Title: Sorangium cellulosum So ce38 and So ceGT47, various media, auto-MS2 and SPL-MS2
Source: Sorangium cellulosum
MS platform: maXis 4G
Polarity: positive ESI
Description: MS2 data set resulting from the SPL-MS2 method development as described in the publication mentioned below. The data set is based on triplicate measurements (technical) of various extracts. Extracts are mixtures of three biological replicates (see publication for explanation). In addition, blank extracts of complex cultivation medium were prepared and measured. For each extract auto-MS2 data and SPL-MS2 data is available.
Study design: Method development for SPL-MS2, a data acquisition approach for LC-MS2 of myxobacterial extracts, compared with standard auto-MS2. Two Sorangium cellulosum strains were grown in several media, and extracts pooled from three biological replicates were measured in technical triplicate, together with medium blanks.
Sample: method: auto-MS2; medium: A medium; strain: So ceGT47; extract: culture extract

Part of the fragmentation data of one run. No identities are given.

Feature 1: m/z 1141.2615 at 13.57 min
mass/charge | intensity
---: | ---:
614.350 | 10000
596.339 | 5347
615.352 | 4028
597.341 | 2000
616.352 | 1181
460.216 | 811
598.342 | 732
250.126 | 629
632.357 | 512
578.330 | 439

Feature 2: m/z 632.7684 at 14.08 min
mass/charge | intensity
---: | ---:
250.126 | 10000
596.339 | 8262
578.328 | 5498
597.342 | 3923
278.121 | 3079
579.332 | 2822
460.215 | 2510
372.198 | 2502
560.318 | 2135
354.187 | 2019

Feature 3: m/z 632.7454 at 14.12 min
mass/charge | intensity
---: | ---:
250.127 | 10000
596.340 | 7461
578.329 | 4817
278.121 | 2883
597.343 | 2847
372.198 | 2246
579.332 | 2233
251.130 | 1941
354.188 | 1799
460.214 | 1738

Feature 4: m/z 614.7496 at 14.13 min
mass/charge | intensity
---: | ---:
596.339 | 10000
250.126 | 9468
578.328 | 6206
597.342 | 4236
278.121 | 3262
579.331 | 2834
251.129 | 1866
560.318 | 1735
354.187 | 1714
460.214 | 1680

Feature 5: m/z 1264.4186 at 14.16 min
mass/charge | intensity
---: | ---:
596.339 | 10000
614.350 | 8164
597.342 | 4468
615.353 | 3218
632.360 | 2976
598.341 | 1185
578.328 | 1154
633.363 | 873
616.352 | 691
560.318 | 564

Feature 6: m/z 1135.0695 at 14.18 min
mass/charge | intensity
---: | ---:
596.339 | 10000
614.348 | 6030
597.342 | 3936
615.353 | 2345
578.327 | 1576
598.343 | 1207
560.319 | 768
250.125 | 666
599.342 | 657
616.351 | 617

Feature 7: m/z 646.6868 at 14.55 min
mass/charge | intensity
---: | ---:
610.354 | 10000
250.126 | 9819
592.343 | 7788
611.359 | 4038
593.348 | 3120
386.214 | 2529
278.121 | 2448
266.121 | 2030
474.229 | 2023
384.198 | 1902

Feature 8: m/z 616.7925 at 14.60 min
mass/charge | intensity
---: | ---:
444.219 | 10000
250.126 | 8252
598.355 | 6030
426.209 | 3931
445.222 | 3149
599.359 | 2712
268.137 | 2391
580.344 | 2112
278.121 | 1416
251.129 | 1281

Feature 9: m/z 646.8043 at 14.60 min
mass/charge | intensity
---: | ---:
250.126 | 10000
610.353 | 8926
592.344 | 4082
444.219 | 3459
611.358 | 3425
598.355 | 2312
386.215 | 2303
599.358 | 2131
189.128 | 2025
593.346 | 1918

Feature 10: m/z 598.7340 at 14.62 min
mass/charge | intensity
---: | ---:
444.219 | 10000
250.127 | 7377
426.208 | 4576
580.345 | 2931
278.120 | 2092
445.222 | 2092
266.122 | 1712
268.136 | 1712
372.202 | 1432
581.352 | 1367

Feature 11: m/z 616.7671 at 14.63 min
mass/charge | intensity
---: | ---:
444.219 | 10000
250.127 | 7778
598.355 | 5811
426.208 | 3538
445.223 | 2822
268.137 | 2489
599.357 | 2272
580.344 | 2003
278.121 | 1592
251.130 | 1381

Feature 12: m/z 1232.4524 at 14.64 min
mass/charge | intensity
---: | ---:
598.354 | 10000
599.358 | 4724
444.219 | 2188
600.357 | 2108
580.344 | 2091
581.350 | 820
445.222 | 769
462.226 | 593
601.363 | 536
562.330 | 513

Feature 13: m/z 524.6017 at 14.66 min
mass/charge | intensity
---: | ---:
184.073 | 10000
506.359 | 2532
258.110 | 2156
341.305 | 1897
507.362 | 474

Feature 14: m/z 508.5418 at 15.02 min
mass/charge | intensity
---: | ---:
367.320 | 10000
368.324 | 2576
336.324 | 1949
339.290 | 1615
216.064 | 425

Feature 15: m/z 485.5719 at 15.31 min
mass/charge | intensity
---: | ---:
423.322 | 10000
424.321 | 8384

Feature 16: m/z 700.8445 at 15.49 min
mass/charge | intensity
---: | ---:
559.506 | 10000
560.511 | 3076
558.519 | 1393
561.514 | 1145
540.510 | 855
304.299 | 627
283.059 | 573
306.278 | 483
681.530 | 448
579.387 | 435

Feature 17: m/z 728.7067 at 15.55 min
mass/charge | intensity
---: | ---:
588.534 | 10000
586.517 | 6191
570.521 | 4158
589.536 | 3665
285.257 | 2469
587.521 | 2311
568.507 | 2305
559.506 | 2061
571.526 | 1561
302.284 | 1537

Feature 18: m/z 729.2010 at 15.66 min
mass/charge | intensity
---: | ---:
588.533 | 10000
586.517 | 5400
589.537 | 4875
570.525 | 4233
285.257 | 3308
364.320 | 3149
302.283 | 2551
568.508 | 2488
587.522 | 2345
571.526 | 2024

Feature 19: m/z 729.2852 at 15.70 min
mass/charge | intensity
---: | ---:
588.532 | 10000
589.535 | 4937
586.518 | 4204
570.522 | 3813
285.258 | 3201
568.506 | 1841
302.283 | 1653
590.542 | 1565
364.320 | 1455
587.522 | 1421

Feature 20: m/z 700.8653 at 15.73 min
mass/charge | intensity
---: | ---:
559.507 | 10000
560.511 | 4385
558.525 | 1544
540.513 | 1136
561.514 | 1068
279.268 | 768
547.504 | 768
548.509 | 576
306.279 | 515
541.520 | 446

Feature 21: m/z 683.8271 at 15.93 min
mass/charge | intensity
---: | ---:
353.266 | 10000
354.270 | 2563
547.508 | 1720
355.271 | 423

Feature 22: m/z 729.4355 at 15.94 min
mass/charge | intensity
---: | ---:
588.533 | 10000
589.537 | 6177
570.522 | 4893
586.516 | 3196
285.257 | 2491
587.519 | 2472
571.526 | 2372
364.320 | 2054
559.506 | 1658
302.284 | 1598

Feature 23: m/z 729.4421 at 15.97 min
mass/charge | intensity
---: | ---:
588.533 | 10000
570.522 | 4146
589.537 | 3848
586.517 | 2761
302.285 | 2002
364.320 | 1979
285.258 | 1971
587.520 | 1726
571.526 | 1437
568.506 | 1054

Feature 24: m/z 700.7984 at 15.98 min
mass/charge | intensity
---: | ---:
559.507 | 10000
560.510 | 3606
558.523 | 1558
306.279 | 1122
589.539 | 640
588.536 | 626
561.514 | 585
570.522 | 537
540.510 | 524
533.481 | 463

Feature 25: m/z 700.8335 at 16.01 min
mass/charge | intensity
---: | ---:
559.507 | 10000
560.509 | 3840
558.524 | 1088
540.514 | 1024
541.514 | 888
279.268 | 856
306.278 | 736
561.514 | 728
547.509 | 600
332.291 | 464

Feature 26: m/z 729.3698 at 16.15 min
mass/charge | intensity
---: | ---:
588.534 | 10000
570.523 | 4717
589.537 | 4705
285.257 | 2373
586.518 | 1833
571.526 | 1688
364.320 | 1669
587.521 | 1241
304.301 | 1125
568.509 | 1088

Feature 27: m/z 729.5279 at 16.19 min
mass/charge | intensity
---: | ---:
588.534 | 10000
570.523 | 3823
589.537 | 3457
285.258 | 2417
586.518 | 1953
364.320 | 1539
571.525 | 1306
590.540 | 1152
587.521 | 1008
302.285 | 916

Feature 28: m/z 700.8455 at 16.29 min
mass/charge | intensity
---: | ---:
559.508 | 10000
560.510 | 4094
558.522 | 1431
547.507 | 956
279.267 | 719
540.513 | 704
306.281 | 688
561.518 | 688
304.300 | 651
395.255 | 497

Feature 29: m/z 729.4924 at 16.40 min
mass/charge | intensity
---: | ---:
588.533 | 10000
570.522 | 4531
589.537 | 3772
285.257 | 2269
586.518 | 1890
571.528 | 1837
590.541 | 1472
364.319 | 1156
587.521 | 1152
362.303 | 986

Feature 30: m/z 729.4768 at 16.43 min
mass/charge | intensity
---: | ---:
588.534 | 10000
570.522 | 4041
589.536 | 3958
285.258 | 2084
364.320 | 1786
586.517 | 1711
571.527 | 1638
302.285 | 1149
304.300 | 881
572.528 | 868

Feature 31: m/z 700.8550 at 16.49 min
mass/charge | intensity
---: | ---:
559.507 | 10000
560.509 | 4758
558.522 | 1108
306.278 | 1043
279.267 | 754
561.514 | 745
542.530 | 707
540.510 | 643
574.516 | 522
547.508 | 503

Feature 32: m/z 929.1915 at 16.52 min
mass/charge | intensity
---: | ---:
910.582 | 10000
911.583 | 4822
892.572 | 2351
570.341 | 2168
912.589 | 2050
893.576 | 1525
814.485 | 1438
552.331 | 1001
610.335 | 938
832.497 | 865

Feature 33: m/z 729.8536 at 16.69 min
mass/charge | intensity
---: | ---:
588.533 | 10000
589.537 | 5439
570.521 | 4648
586.518 | 2659
571.527 | 1962
285.258 | 1923
590.543 | 1711
302.285 | 1606
304.299 | 1469
362.305 | 1340

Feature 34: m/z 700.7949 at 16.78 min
mass/charge | intensity
---: | ---:
559.508 | 10000
560.510 | 4521
405.215 | 1126
306.281 | 1099
558.522 | 1091
542.529 | 745
332.295 | 718
561.520 | 692
279.270 | 665
541.519 | 656

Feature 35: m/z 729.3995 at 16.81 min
mass/charge | intensity
---: | ---:
588.534 | 10000
589.537 | 5122
570.522 | 4092
586.518 | 2795
285.258 | 2412
304.299 | 1949
571.526 | 1545
590.546 | 1481
362.304 | 1277
364.321 | 1255

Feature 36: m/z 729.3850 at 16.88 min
mass/charge | intensity
---: | ---:
588.533 | 10000
570.522 | 4858
589.536 | 3633
586.519 | 2286
571.526 | 1801
587.520 | 1692
285.258 | 1660
362.305 | 1597
304.300 | 1456
568.505 | 1379

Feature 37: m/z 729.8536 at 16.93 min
mass/charge | intensity
---: | ---:
588.532 | 10000
589.537 | 4026
570.523 | 3972
586.519 | 2517
285.256 | 2118
571.526 | 2083
590.542 | 1937
304.300 | 1558
587.521 | 1497
552.512 | 1388

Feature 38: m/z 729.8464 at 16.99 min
mass/charge | intensity
---: | ---:
588.533 | 10000
570.522 | 4971
589.537 | 4512
586.517 | 3374
285.257 | 3015
364.319 | 1926
362.306 | 1749
304.299 | 1605
571.526 | 1404
590.541 | 1384

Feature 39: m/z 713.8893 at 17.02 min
mass/charge | intensity
---: | ---:
572.538 | 10000
554.527 | 5693
573.540 | 3350
574.553 | 2888
304.300 | 2747
576.534 | 2539
302.284 | 2227
555.530 | 2035
348.326 | 1992
574.523 | 1654

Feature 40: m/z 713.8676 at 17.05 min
mass/charge | intensity
---: | ---:
572.539 | 10000
573.541 | 4653
554.528 | 4233
574.552 | 2917
576.533 | 2627
555.531 | 2190
348.325 | 1885
574.522 | 1840
556.540 | 1586
558.522 | 1570

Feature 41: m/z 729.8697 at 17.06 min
mass/charge | intensity
---: | ---:
588.533 | 10000
570.522 | 4009
589.537 | 3474
586.518 | 2786
304.299 | 2051
571.523 | 1958
285.257 | 1481
302.283 | 1326
587.524 | 1263
568.507 | 1088

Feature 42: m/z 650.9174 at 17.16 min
mass/charge | intensity
---: | ---:
509.491 | 10000
510.494 | 4023
511.497 | 1083
268.264 | 564
383.256 | 438
426.295 | 325

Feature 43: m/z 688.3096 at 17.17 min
mass/charge | intensity
---: | ---:
547.507 | 10000
548.511 | 2900
509.489 | 1400
686.466 | 1026
685.461 | 1013
395.251 | 640
549.512 | 640
306.279 | 583
510.493 | 545
686.545 | 481

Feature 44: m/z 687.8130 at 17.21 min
mass/charge | intensity
---: | ---:
547.506 | 10000
548.509 | 4624
685.462 | 2440
337.273 | 1379
395.254 | 1335
509.490 | 1194
285.277 | 867
549.515 | 681
510.491 | 654
684.445 | 601

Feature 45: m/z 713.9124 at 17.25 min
mass/charge | intensity
---: | ---:
572.539 | 10000
554.528 | 4814
574.553 | 3716
573.540 | 3645
304.299 | 2507
576.533 | 2307
555.530 | 2267
348.325 | 2081
558.523 | 1836
285.257 | 1560

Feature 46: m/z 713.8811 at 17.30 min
mass/charge | intensity
---: | ---:
572.538 | 10000
573.541 | 3367
554.527 | 3164
574.553 | 2747
348.325 | 2563
576.533 | 1919
556.541 | 1406
555.530 | 1288
304.298 | 1205
558.523 | 1127

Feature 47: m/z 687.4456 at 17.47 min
mass/charge | intensity
---: | ---:
547.506 | 10000
548.508 | 4436
395.255 | 2188
549.513 | 1342
643.503 | 1188
249.257 | 1017
650.509 | 983
685.459 | 974
651.520 | 786
305.282 | 778

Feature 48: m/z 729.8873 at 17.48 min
mass/charge | intensity
---: | ---:
588.533 | 10000
589.535 | 4929
570.523 | 4612
588.564 | 3276
285.256 | 2634
571.529 | 1923
364.320 | 1768
302.283 | 1733
304.300 | 1516
589.571 | 1516

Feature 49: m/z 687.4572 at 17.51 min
mass/charge | intensity
---: | ---:
547.507 | 10000
548.510 | 4646
395.253 | 2264
305.283 | 1897
643.503 | 1724
644.508 | 1421
685.468 | 1256
306.280 | 1164
650.509 | 1027
249.258 | 953

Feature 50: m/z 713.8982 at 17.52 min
mass/charge | intensity
---: | ---:
572.539 | 10000
554.527 | 5376
573.539 | 4316
574.551 | 3684
576.533 | 3047
348.325 | 2208
555.531 | 2196
302.285 | 1910
304.300 | 1707
558.524 | 1663

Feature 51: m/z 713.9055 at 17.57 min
mass/charge | intensity
---: | ---:
572.538 | 10000
554.527 | 5659
573.541 | 4963
574.552 | 4153
576.532 | 3779
348.326 | 2715
558.522 | 2366
556.541 | 2205
302.283 | 2192
304.299 | 1935

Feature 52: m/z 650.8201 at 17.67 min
mass/charge | intensity
---: | ---:
509.492 | 10000
510.494 | 3442
268.264 | 1043
511.496 | 764
426.296 | 531
383.258 | 391
283.263 | 301

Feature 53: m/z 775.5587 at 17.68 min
mass/charge | intensity
---: | ---:
602.511 | 10000
584.500 | 8218
585.505 | 4880
603.515 | 4023
566.491 | 3450
567.495 | 2517
725.519 | 2087
604.525 | 1982
586.514 | 1744
283.242 | 1554

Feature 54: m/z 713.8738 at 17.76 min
mass/charge | intensity
---: | ---:
572.538 | 10000
573.537 | 4207
554.528 | 3967
574.550 | 3274
555.530 | 2040
304.299 | 1730
576.531 | 1719
556.542 | 1538
302.284 | 1399
348.326 | 1388

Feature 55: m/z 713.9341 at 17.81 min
mass/charge | intensity
---: | ---:
572.538 | 10000
573.540 | 4033
554.527 | 3489
574.551 | 2820
348.325 | 2566
556.542 | 2350
576.535 | 1846
555.531 | 1674
304.300 | 1420
302.285 | 1376

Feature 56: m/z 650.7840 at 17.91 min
mass/charge | intensity
---: | ---:
509.491 | 10000
510.494 | 3772
511.498 | 1248
268.262 | 610
383.254 | 423
269.269 | 303

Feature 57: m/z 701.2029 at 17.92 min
mass/charge | intensity
---: | ---:
560.539 | 10000
542.528 | 7524
561.541 | 5513
304.300 | 4678
559.507 | 3816
543.531 | 3005
334.310 | 2988
305.302 | 1467
562.545 | 1317
509.492 | 1151

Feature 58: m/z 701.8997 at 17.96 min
mass/charge | intensity
---: | ---:
560.538 | 10000
542.528 | 6030
304.299 | 4070
561.540 | 3235
559.507 | 2695
543.531 | 2362
334.309 | 2035
562.548 | 940
335.312 | 862
683.549 | 847

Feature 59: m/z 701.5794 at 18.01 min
mass/charge | intensity
---: | ---:
560.539 | 10000
542.528 | 7148
561.542 | 4780
304.299 | 4656
559.507 | 3149
334.310 | 2917
543.532 | 2739
305.304 | 1583
683.550 | 1299
335.313 | 1246

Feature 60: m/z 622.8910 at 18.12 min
mass/charge | intensity
---: | ---:
579.472 | 10000
269.284 | 9297
255.268 | 7710
580.477 | 3889
270.287 | 3464
369.239 | 3127
256.271 | 2810
271.263 | 2761
285.278 | 2423
481.497 | 2230

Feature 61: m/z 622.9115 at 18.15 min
mass/charge | intensity
---: | ---:
269.285 | 10000
255.269 | 9326
579.472 | 8257
580.478 | 4075
256.272 | 3870
369.239 | 3076
271.263 | 2869
285.279 | 2634
270.288 | 2037
365.244 | 1940

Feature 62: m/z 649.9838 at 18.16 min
mass/charge | intensity
---: | ---:
509.491 | 10000
510.495 | 4463
268.264 | 1350
605.488 | 1281
269.283 | 1234
606.493 | 762
511.498 | 720
269.265 | 529
395.254 | 487
383.257 | 455

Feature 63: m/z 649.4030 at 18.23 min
mass/charge | intensity
---: | ---:
509.491 | 10000
510.495 | 3745
605.489 | 2324
622.516 | 1832
269.284 | 1570
279.270 | 1084
395.253 | 785
606.494 | 779
623.515 | 754
285.278 | 635

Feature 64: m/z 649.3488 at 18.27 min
mass/charge | intensity
---: | ---:
509.491 | 10000
269.285 | 3564
605.489 | 3281
510.495 | 3091
606.492 | 1359
279.268 | 1252
285.279 | 939
622.514 | 893
383.258 | 862
511.500 | 748

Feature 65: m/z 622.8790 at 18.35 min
mass/charge | intensity
---: | ---:
579.474 | 10000
255.268 | 9341
269.283 | 7505
271.263 | 4407
580.476 | 3384
256.272 | 3042
285.278 | 2361
369.238 | 2242
270.288 | 1616
383.256 | 1530

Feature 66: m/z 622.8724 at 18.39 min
mass/charge | intensity
---: | ---:
255.269 | 10000
579.473 | 9824
269.284 | 7271
580.476 | 4028
369.240 | 3008
271.264 | 2898
270.287 | 2482
285.278 | 2379
383.254 | 1708
481.495 | 1541

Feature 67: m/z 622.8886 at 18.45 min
mass/charge | intensity
---: | ---:
579.473 | 10000
269.284 | 7344
255.268 | 7183
271.264 | 3599
580.476 | 2969
285.279 | 2795
369.240 | 1870
481.496 | 1394
581.480 | 1327
270.286 | 1307

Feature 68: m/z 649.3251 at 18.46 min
mass/charge | intensity
---: | ---:
509.491 | 10000
605.488 | 3899
269.283 | 2639
510.494 | 2527
279.269 | 1492
606.489 | 1404
383.255 | 1379
285.278 | 965
270.283 | 837
261.257 | 798

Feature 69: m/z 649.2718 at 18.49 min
mass/charge | intensity
---: | ---:
509.491 | 10000
605.489 | 4758
269.283 | 3223
510.495 | 3054
606.490 | 1967
622.518 | 1642
285.277 | 1495
383.257 | 1245
623.519 | 1213
279.268 | 931

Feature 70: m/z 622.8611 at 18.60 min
mass/charge | intensity
---: | ---:
255.269 | 10000
269.285 | 9150
579.474 | 8311
271.263 | 4233
369.239 | 4019
580.475 | 3579
285.279 | 2710
256.272 | 2168
270.288 | 1720
481.496 | 1495

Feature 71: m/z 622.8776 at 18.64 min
mass/charge | intensity
---: | ---:
579.473 | 10000
269.284 | 8999
255.268 | 8438
271.263 | 4209
580.475 | 3474
285.279 | 2467
481.497 | 2246
369.239 | 2112
256.272 | 1891
270.288 | 1348

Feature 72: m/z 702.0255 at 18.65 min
mass/charge | intensity
---: | ---:
560.538 | 10000
561.524 | 7246
559.505 | 6050
542.528 | 4832
562.526 | 4014
334.310 | 3474
304.301 | 2341
543.531 | 2310
305.305 | 1663
579.472 | 1472

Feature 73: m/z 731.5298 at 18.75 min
mass/charge | intensity
---: | ---:
590.549 | 10000
572.538 | 4905
304.299 | 4434
591.553 | 4194
364.320 | 2646
588.570 | 2211
573.544 | 1865
570.558 | 1129
365.322 | 1123
305.302 | 1056

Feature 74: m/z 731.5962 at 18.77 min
mass/charge | intensity
---: | ---:
590.549 | 10000
572.539 | 5127
304.299 | 4724
591.552 | 4211
364.320 | 2864
588.569 | 2505
573.541 | 2174
570.560 | 1591
592.556 | 1384
287.274 | 1220

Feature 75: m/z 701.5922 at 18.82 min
mass/charge | intensity
---: | ---:
560.538 | 10000
355.069 | 9551
559.507 | 8618
561.524 | 7432
542.527 | 6245
304.300 | 5732
281.051 | 4514
371.100 | 4268
341.018 | 3989
429.088 | 3926

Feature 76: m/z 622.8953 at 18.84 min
mass/charge | intensity
---: | ---:
255.269 | 10000
579.472 | 9468
269.284 | 8906
369.240 | 4473
580.478 | 4207
271.264 | 4062
285.279 | 1996
256.271 | 1975
227.236 | 1771
365.245 | 1525

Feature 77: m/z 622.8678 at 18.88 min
mass/charge | intensity
---: | ---:
255.269 | 10000
269.284 | 6997
579.472 | 6724
580.477 | 3611
271.263 | 3413
369.240 | 2917
256.272 | 2002
581.479 | 1959
270.287 | 1599
481.496 | 1488

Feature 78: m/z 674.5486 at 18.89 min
mass/charge | intensity
---: | ---:
671.485 | 10000
672.489 | 4973
535.507 | 4331
533.491 | 2256
507.403 | 1809
508.408 | 1519
269.283 | 1492
313.272 | 1475
383.254 | 1158
536.509 | 1132

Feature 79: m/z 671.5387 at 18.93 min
mass/charge | intensity
---: | ---:
529.460 | 10000
530.464 | 3959
335.218 | 2083
535.508 | 1642
669.470 | 1600
383.254 | 1587
533.489 | 1573
391.247 | 1490
627.471 | 1421
467.371 | 1256

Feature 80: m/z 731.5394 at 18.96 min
mass/charge | intensity
---: | ---:
590.550 | 10000
572.539 | 5728
304.299 | 4939
591.552 | 4038
364.320 | 3157
588.569 | 2344
570.558 | 1908
573.542 | 1725
588.536 | 1290
287.274 | 1237

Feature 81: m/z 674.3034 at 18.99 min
mass/charge | intensity
---: | ---:
671.484 | 10000
672.489 | 6001
383.256 | 2313
535.507 | 2046
533.491 | 1449
536.510 | 1051
467.370 | 952
313.274 | 784
530.464 | 690
305.283 | 659

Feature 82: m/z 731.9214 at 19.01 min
mass/charge | intensity
---: | ---:
590.550 | 10000
572.538 | 5098
304.300 | 4048
591.552 | 3748
364.320 | 2651
573.541 | 2411
588.569 | 2360
589.571 | 1597
570.558 | 1541
287.272 | 1124

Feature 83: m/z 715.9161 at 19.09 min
mass/charge | intensity
---: | ---:
574.554 | 10000
556.543 | 5815
304.299 | 3992
575.558 | 3960
348.326 | 2537
557.548 | 2261
576.560 | 1136
305.303 | 872
558.550 | 799
654.518 | 780

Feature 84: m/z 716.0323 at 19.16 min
mass/charge | intensity
---: | ---:
574.554 | 10000
556.544 | 5928
575.558 | 4871
304.299 | 4075
348.325 | 2998
557.548 | 2444
576.559 | 1503
654.520 | 1010
349.329 | 821
305.303 | 732

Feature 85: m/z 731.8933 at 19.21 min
mass/charge | intensity
---: | ---:
590.549 | 10000
304.300 | 6001
591.553 | 5596
572.537 | 4971
364.320 | 3713
588.569 | 2942
588.537 | 2037
362.341 | 1676
305.302 | 1573
570.560 | 1544

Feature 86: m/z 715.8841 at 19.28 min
mass/charge | intensity
---: | ---:
574.554 | 10000
556.544 | 5239
575.557 | 4053
304.300 | 3237
557.547 | 2720
348.326 | 2629
305.303 | 1306
558.551 | 847
576.561 | 763
654.521 | 676

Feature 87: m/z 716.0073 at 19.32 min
mass/charge | intensity
---: | ---:
574.554 | 10000
556.544 | 5283
575.558 | 3594
304.299 | 3367
348.325 | 2578
557.547 | 2286
697.564 | 775
576.561 | 757
305.303 | 751
654.521 | 731

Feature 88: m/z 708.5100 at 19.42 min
mass/charge | intensity
---: | ---:
663.452 | 10000
607.389 | 8193
551.326 | 5044
495.264 | 3628
664.454 | 3486
608.393 | 3215
636.530 | 2859
552.329 | 2408
496.266 | 2043
665.457 | 1425

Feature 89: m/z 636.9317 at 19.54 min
mass/charge | intensity
---: | ---:
269.284 | 10000
593.488 | 6362
285.279 | 3730
594.493 | 3489
383.255 | 2357
337.273 | 2037
270.286 | 1875
365.243 | 1456
211.242 | 1274
495.511 | 1201

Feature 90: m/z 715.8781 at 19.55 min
mass/charge | intensity
---: | ---:
574.554 | 10000
556.543 | 5415
304.300 | 3801
575.557 | 3716
557.545 | 2153
348.326 | 2042
262.253 | 1247
576.561 | 1058
575.501 | 914
305.303 | 888

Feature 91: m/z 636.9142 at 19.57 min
mass/charge | intensity
---: | ---:
269.284 | 10000
593.489 | 4346
383.255 | 2131
285.278 | 2111
594.492 | 1824
337.273 | 1796
270.287 | 1411
286.282 | 919
338.277 | 887
495.512 | 764

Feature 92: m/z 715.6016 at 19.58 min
mass/charge | intensity
---: | ---:
574.554 | 10000
262.253 | 5366
556.544 | 4900
575.557 | 4160
304.300 | 3381
557.547 | 2083
348.326 | 2032
516.476 | 1989
534.486 | 1548
280.264 | 1310

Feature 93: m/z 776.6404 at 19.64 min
mass/charge | intensity
---: | ---:
355.069 | 10000
371.100 | 4229
223.064 | 3247
281.051 | 2957
341.017 | 2881
356.070 | 2656
429.088 | 2369
372.101 | 1779
357.067 | 1719
297.083 | 1598

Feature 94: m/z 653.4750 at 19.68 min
mass/charge | intensity
---: | ---:
653.473 | 10000
615.474 | 917
317.209 | 682
338.278 | 653
341.298 | 535
509.492 | 500
261.221 | 447
337.274 | 394
510.492 | 341
318.214 | 323

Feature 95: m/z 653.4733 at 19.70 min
mass/charge | intensity
---: | ---:
653.474 | 10000
636.531 | 1416
615.472 | 1015
509.490 | 955
337.272 | 717
637.535 | 711
373.234 | 444
339.282 | 407
227.127 | 401
317.209 | 401

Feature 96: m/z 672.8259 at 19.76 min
mass/charge | intensity
---: | ---:
531.476 | 10000
532.479 | 3484
636.532 | 1755
533.483 | 1087
637.535 | 746
306.279 | 622
367.224 | 465
279.270 | 419
280.265 | 399
333.205 | 360

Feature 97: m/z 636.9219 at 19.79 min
mass/charge | intensity
---: | ---:
269.284 | 10000
593.489 | 7383
285.279 | 3247
594.493 | 2937
383.255 | 2252
270.288 | 1812
495.513 | 1382
365.244 | 1031
211.241 | 961
241.253 | 666

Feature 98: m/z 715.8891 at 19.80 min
mass/charge | intensity
---: | ---:
574.553 | 10000
556.544 | 5562
304.299 | 4556
575.558 | 3499
557.547 | 2744
348.326 | 2688
576.560 | 1034
558.547 | 781
349.328 | 773
577.557 | 673

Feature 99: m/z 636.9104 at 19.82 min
mass/charge | intensity
---: | ---:
269.284 | 10000
593.489 | 5449
285.277 | 3220
383.254 | 2656
270.287 | 2527
594.490 | 2177
286.281 | 1232
495.511 | 1066
595.492 | 1018
211.242 | 734

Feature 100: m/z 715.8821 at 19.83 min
mass/charge | intensity
---: | ---:
574.554 | 10000
556.544 | 5586
575.557 | 4565
304.299 | 4097
348.326 | 2522
557.547 | 2522
305.303 | 1007
287.273 | 867
576.561 | 852
697.561 | 803
